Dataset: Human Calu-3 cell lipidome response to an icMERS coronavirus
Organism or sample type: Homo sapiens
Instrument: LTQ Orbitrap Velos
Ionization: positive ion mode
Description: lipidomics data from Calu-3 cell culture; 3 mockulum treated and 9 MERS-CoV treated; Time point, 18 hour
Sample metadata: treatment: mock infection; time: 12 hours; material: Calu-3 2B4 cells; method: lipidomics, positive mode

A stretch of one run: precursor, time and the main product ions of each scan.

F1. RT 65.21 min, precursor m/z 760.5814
743.621 : 13; 742.742 : 151; 741.931 : 27; 619.713 : 132; 504.411 : 13; 496.476 : 13; 448.424 : 368; 421.403 : 18; 420.403 : 241; 397.461 : 26; 393.348 : 16; 392.356 : 441; 369.392 : 124; 365.312 : 12; 364.298 : 92; 341.353 : 49; 313.290 : 43; 184.807 : 18; 184.037 : 1000

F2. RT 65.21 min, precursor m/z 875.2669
865.305 : 59; 816.596 : 325; 815.596 : 796; 733.607 : 179; 692.602 : 304; 691.602 : 571; 669.624 : 215; 661.027 : 58; 632.561 : 71; 515.413 : 67; 499.725 : 66; 338.198 : 60; 278.015 : 60; 274.969 : 275; 269.227 : 60; 262.319 : 59; 214.908 : 59; 201.952 : 67; 185.077 : 105; 184.074 : 1000; 164.010 : 103; 148.124 : 55; 146.982 : 579; 120.966 : 121

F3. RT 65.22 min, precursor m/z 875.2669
857.721 : 45; 856.811 : 40; 832.596 : 30; 831.659 : 48; 817.565 : 21; 816.666 : 513; 815.680 : 1000; 815.024 : 68; 752.752 : 43; 751.722 : 41; 734.724 : 20; 733.706 : 55; 692.686 : 15; 691.821 : 22; 690.802 : 156; 689.704 : 214; 601.531 : 155; 600.678 : 19; 599.628 : 17; 562.723 : 10; 488.411 : 25

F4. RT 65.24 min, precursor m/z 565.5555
547.567 : 136; 546.594 : 25; 537.740 : 76; 536.651 : 83; 505.442 : 21; 425.441 : 35; 407.420 : 80; 351.436 : 65; 325.386 : 39; 309.312 : 1000; 299.255 : 34; 297.232 : 428; 291.257 : 462; 281.275 : 130; 263.250 : 33; 257.218 : 103; 253.234 : 399; 239.232 : 190; 221.142 : 31; 211.214 : 82; 207.233 : 21; 197.154 : 172; 193.189 : 41; 183.097 : 267; 179.179 : 35; 169.077 : 264; 165.156 : 47; 155.045 : 254; 153.182 : 23; 151.130 : 54; 141.041 : 178; 137.157 : 68; 127.031 : 167; 125.045 : 27; 123.014 : 51; 113.128 : 144

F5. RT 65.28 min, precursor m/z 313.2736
313.277 : 784; 295.246 : 48; 258.030 : 13; 257.205 : 1000; 240.047 : 11; 239.174 : 828; 237.073 : 16; 221.237 : 126; 201.189 : 14; 187.208 : 12; 173.135 : 11; 165.099 : 65; 159.115 : 12; 157.138 : 11; 151.156 : 79; 139.040 : 25; 137.016 : 156; 125.045 : 91; 123.021 : 207; 121.099 : 10; 111.072 : 61; 109.016 : 284; 103.080 : 45; 99.048 : 16; 97.118 : 160; 95.027 : 327; 93.128 : 12; 89.091 : 15; 85.101 : 83; 83.016 : 264; 81.003 : 266; 71.104 : 90; 69.093 : 48

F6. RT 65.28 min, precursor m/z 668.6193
650.646 : 1000; 632.636 : 103; 384.385 : 94; 366.374 : 19; 312.327 : 20; 302.306 : 18; 294.316 : 14; 284.295 : 288; 266.285 : 213; 254.285 : 25; 109.101 : 14; 97.101 : 11; 95.085 : 18

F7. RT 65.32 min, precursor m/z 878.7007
860.967 : 15; 834.639 : 13; 819.698 : 115; 818.636 : 209; 796.814 : 11; 737.680 : 251; 695.805 : 24; 592.654 : 49; 184.802 : 10; 184.002 : 1000

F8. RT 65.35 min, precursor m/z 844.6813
826.858 : 52; 825.978 : 22; 786.686 : 48; 785.667 : 105; 784.708 : 13; 703.565 : 25; 659.657 : 126; 580.491 : 11; 184.975 : 38; 183.975 : 1000

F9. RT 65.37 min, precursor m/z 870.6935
853.845 : 15; 852.922 : 60; 852.065 : 28; 827.841 : 11; 812.702 : 102; 811.721 : 54; 810.615 : 52; 685.635 : 58; 606.575 : 25; 588.549 : 16; 504.435 : 19; 474.327 : 12; 183.984 : 1000

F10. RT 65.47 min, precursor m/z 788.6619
770.763 : 52; 769.841 : 33; 647.759 : 1000; 603.648 : 17; 476.564 : 10; 475.472 : 15; 450.448 : 40; 449.461 : 71; 448.426 : 47; 421.406 : 21; 420.432 : 16; 397.418 : 23; 396.432 : 38; 395.438 : 26; 394.352 : 48; 393.367 : 127; 392.375 : 107; 364.330 : 11; 340.363 : 12; 339.344 : 11; 184.039 : 178

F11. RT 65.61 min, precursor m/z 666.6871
651.041 : 26; 649.606 : 152; 648.779 : 1000; 647.846 : 89; 634.785 : 22; 631.562 : 121; 624.709 : 61; 623.581 : 16; 610.570 : 332; 609.893 : 189; 608.604 : 182; 607.649 : 18; 606.801 : 53; 603.790 : 36; 590.784 : 17; 564.727 : 21; 554.354 : 53; 553.409 : 21; 552.451 : 21; 550.460 : 32; 543.603 : 15; 513.543 : 19; 483.445 : 14; 453.443 : 18; 410.468 : 36; 352.405 : 27; 327.213 : 16; 311.275 : 149; 309.258 : 21; 301.311 : 13; 298.295 : 19; 285.221 : 24; 267.240 : 19; 266.240 : 18; 245.157 : 22; 221.140 : 15

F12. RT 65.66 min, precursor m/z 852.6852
835.817 : 18; 834.900 : 38; 834.003 : 17; 809.758 : 36; 796.680 : 11; 793.682 : 574; 792.667 : 549; 791.834 : 25; 754.695 : 12; 729.636 : 17; 712.360 : 23; 711.687 : 690; 672.660 : 26; 669.719 : 31; 668.783 : 19; 667.627 : 13; 653.652 : 31; 579.709 : 11; 566.527 : 31; 183.952 : 1000

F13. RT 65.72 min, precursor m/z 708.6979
693.347 : 130; 691.168 : 46; 684.781 : 44; 661.986 : 48; 607.397 : 92; 551.325 : 89; 498.745 : 43; 495.267 : 110; 468.988 : 45; 463.172 : 51; 330.304 : 56; 304.251 : 48; 297.343 : 46; 274.922 : 48; 225.752 : 44; 186.078 : 138; 185.077 : 245; 184.074 : 1000

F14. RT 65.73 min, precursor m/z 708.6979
708.705 : 1000; 692.842 : 20; 691.692 : 225; 690.678 : 263; 676.749 : 30; 673.717 : 55; 672.651 : 17; 667.219 : 33; 663.440 : 212; 658.660 : 12; 653.589 : 49; 652.685 : 44; 650.659 : 230; 649.614 : 23; 648.768 : 19; 645.673 : 26; 632.729 : 117; 621.603 : 22; 608.661 : 13; 607.530 : 12; 603.758 : 11; 585.809 : 29; 582.367 : 12; 567.696 : 12; 566.672 : 17; 563.518 : 24; 437.470 : 21; 424.366 : 15; 423.421 : 14; 411.459 : 15; 392.418 : 13; 389.122 : 12; 337.322 : 17; 295.185 : 12; 185.088 : 25; 184.047 : 83

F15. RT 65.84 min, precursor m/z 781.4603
764.299 : 220; 763.054 : 23; 762.135 : 11; 657.697 : 19; 656.697 : 30; 420.498 : 11; 407.407 : 1000; 405.920 : 12; 389.423 : 432; 340.016 : 155; 333.356 : 12; 319.394 : 15; 305.327 : 13; 293.263 : 11; 291.362 : 16

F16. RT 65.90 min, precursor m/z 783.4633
766.501 : 499; 765.418 : 258; 764.344 : 61; 763.293 : 28; 739.651 : 26; 724.524 : 131; 723.579 : 371; 658.550 : 20; 642.534 : 32; 600.642 : 35; 599.552 : 54; 520.942 : 11; 414.198 : 11; 410.355 : 17; 409.450 : 804; 408.452 : 1000; 407.418 : 973; 405.760 : 16; 391.450 : 340; 390.427 : 322; 389.373 : 469; 341.982 : 156; 341.010 : 97; 339.986 : 207; 334.708 : 14; 309.331 : 13; 305.310 : 17; 293.317 : 16; 280.297 : 18; 279.305 : 31; 276.046 : 12; 236.284 : 11; 208.254 : 11; 184.052 : 95

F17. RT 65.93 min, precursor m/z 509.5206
455.530 : 398; 454.557 : 1000; 237.226 : 10; 224.230 : 10; 111.071 : 10

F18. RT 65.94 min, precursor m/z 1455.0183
1437.173 : 99; 1436.276 : 73; 1352.293 : 42; 1191.035 : 49; 1019.041 : 65; 883.067 : 76; 880.737 : 398; 879.584 : 500; 878.545 : 1000; 877.610 : 888; 876.677 : 335; 875.718 : 142; 867.867 : 41; 859.734 : 66; 858.691 : 47; 854.544 : 51; 853.580 : 181; 852.559 : 733; 851.544 : 694; 850.621 : 688; 849.569 : 227; 834.448 : 80; 832.682 : 68; 827.612 : 48; 606.796 : 41; 605.612 : 188; 604.638 : 182; 603.703 : 375; 602.610 : 557; 601.627 : 464; 593.306 : 112; 579.694 : 59; 578.631 : 137; 577.725 : 301; 576.623 : 319; 575.755 : 339

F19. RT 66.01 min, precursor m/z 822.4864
805.629 : 31; 804.584 : 34; 803.968 : 27; 779.740 : 88; 778.689 : 12; 767.386 : 10; 763.621 : 453; 698.764 : 17; 681.725 : 33; 639.613 : 24; 637.695 : 16; 634.004 : 11; 626.878 : 10; 549.619 : 18; 536.524 : 17; 523.681 : 10; 518.590 : 10; 493.513 : 11; 462.520 : 12; 451.454 : 15; 409.330 : 17; 283.305 : 11; 183.983 : 1000

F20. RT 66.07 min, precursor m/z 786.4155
786.417 : 53; 448.356 : 26; 423.385 : 27; 395.353 : 253; 392.293 : 44; 367.322 : 39; 339.290 : 146; 313.274 : 28; 294.315 : 12; 184.074 : 1000; 135.117 : 13; 125.000 : 22; 121.102 : 12; 109.101 : 12; 97.101 : 10; 95.085 : 12

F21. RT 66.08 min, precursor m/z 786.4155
769.676 : 11; 768.705 : 249; 767.902 : 49; 743.580 : 15; 726.732 : 18; 645.676 : 56; 504.415 : 13; 476.516 : 49; 474.394 : 139; 449.052 : 24; 448.370 : 511; 446.440 : 14; 423.376 : 40; 420.421 : 153; 409.729 : 11; 397.263 : 10; 395.362 : 233; 392.290 : 1000; 390.333 : 20; 367.298 : 38; 364.257 : 71; 339.292 : 78; 313.308 : 12; 294.330 : 24; 184.868 : 10; 183.988 : 387

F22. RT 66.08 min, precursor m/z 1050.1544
527.588 : 38; 526.585 : 504; 525.582 : 1000; 524.579 : 536; 508.575 : 11; 507.571 : 23; 506.568 : 12; 297.336 : 25; 296.332 : 33; 269.304 : 23; 268.301 : 34

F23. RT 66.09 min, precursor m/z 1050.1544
526.505 : 338; 525.610 : 1000; 524.776 : 685

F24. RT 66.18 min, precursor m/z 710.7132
693.699 : 1000; 692.713 : 340; 691.831 : 133; 675.794 : 88; 674.706 : 49; 669.209 : 31; 665.672 : 66; 655.764 : 84; 654.618 : 120; 652.770 : 764; 651.810 : 61; 577.630 : 60; 549.543 : 497; 535.594 : 46; 521.526 : 746; 507.569 : 62; 493.456 : 644; 479.551 : 63; 467.470 : 152; 465.437 : 802; 451.481 : 106; 439.431 : 430; 437.419 : 265; 423.509 : 229; 411.394 : 427; 409.460 : 69; 395.391 : 50; 353.384 : 79; 339.329 : 90; 325.189 : 206; 311.257 : 138; 297.327 : 127; 283.239 : 198; 255.258 : 41; 227.236 : 38; 211.193 : 40

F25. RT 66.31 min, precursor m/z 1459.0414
1441.119 : 985; 1440.227 : 408; 1416.143 : 501; 1411.558 : 251; 1401.305 : 187; 1398.272 : 230; 1350.385 : 343; 1339.572 : 302; 1305.158 : 244; 1297.000 : 212; 1259.184 : 211; 1252.908 : 596; 1219.382 : 347; 1163.292 : 194; 1146.295 : 180; 1097.886 : 220; 1035.079 : 290; 968.202 : 180; 957.739 : 268; 900.729 : 193; 886.720 : 336; 884.555 : 281; 883.549 : 678; 876.712 : 666; 875.761 : 1000; 874.918 : 409; 869.525 : 366; 858.696 : 330; 857.586 : 807; 850.714 : 305; 849.626 : 478; 825.802 : 404; 601.733 : 238; 599.298 : 192; 584.652 : 210; 561.534 : 290

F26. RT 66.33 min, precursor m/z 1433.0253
1415.323 : 1000; 1414.155 : 320; 1412.945 : 97; 1404.642 : 227; 1396.390 : 225; 1390.097 : 185; 1374.762 : 232; 1369.890 : 213; 1358.105 : 194; 1295.318 : 125; 1192.855 : 156; 1094.995 : 206; 1049.007 : 160; 1047.177 : 107; 1039.657 : 114; 998.847 : 153; 897.115 : 165; 860.752 : 187; 858.703 : 314; 857.641 : 269; 850.463 : 98; 849.707 : 148; 848.922 : 226; 847.794 : 111; 839.565 : 109; 829.549 : 148; 824.814 : 98; 823.690 : 429; 798.794 : 180; 772.473 : 154; 770.943 : 152; 760.681 : 120; 742.608 : 129; 613.501 : 131; 611.830 : 141; 525.741 : 370

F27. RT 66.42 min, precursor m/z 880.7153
863.872 : 24; 862.877 : 44; 861.911 : 21; 837.799 : 15; 836.584 : 23; 821.811 : 65; 820.769 : 54; 739.787 : 903; 739.151 : 48; 697.811 : 19; 624.672 : 32; 623.601 : 30; 593.630 : 11; 592.566 : 31; 552.607 : 18; 551.620 : 17; 550.719 : 11; 453.541 : 20; 367.379 : 11; 311.223 : 23; 184.987 : 60; 184.011 : 1000

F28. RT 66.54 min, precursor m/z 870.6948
853.848 : 26; 852.827 : 113; 851.899 : 69; 812.849 : 32; 811.679 : 68; 810.755 : 29; 758.737 : 11; 757.713 : 31; 729.710 : 35; 685.673 : 82; 613.613 : 13; 608.538 : 13; 606.568 : 42; 588.543 : 12; 587.513 : 17; 522.394 : 11; 504.365 : 12; 476.426 : 11; 184.938 : 20; 183.987 : 1000

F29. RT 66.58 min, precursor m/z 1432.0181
1415.457 : 158; 1414.057 : 1000; 1388.070 : 233; 1355.179 : 175; 1277.233 : 236; 1219.882 : 160; 1178.981 : 170; 1177.214 : 171; 1162.874 : 395; 1071.042 : 161; 992.127 : 129; 926.719 : 126; 907.880 : 329; 906.824 : 201; 905.847 : 124; 857.522 : 539; 856.529 : 384; 853.695 : 178; 849.595 : 254; 836.468 : 136; 829.705 : 240; 824.811 : 308; 819.590 : 155; 788.944 : 165; 751.633 : 171; 708.777 : 137; 676.797 : 219; 607.432 : 191; 605.636 : 382; 603.526 : 400; 601.449 : 149; 588.543 : 167; 581.444 : 139; 575.559 : 129; 542.557 : 136; 483.237 : 199

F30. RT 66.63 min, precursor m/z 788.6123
771.739 : 16; 770.857 : 55; 769.794 : 47; 647.733 : 466; 603.603 : 86; 524.545 : 14; 504.483 : 10; 450.498 : 12; 393.300 : 30; 392.361 : 32; 184.945 : 35; 184.008 : 1000
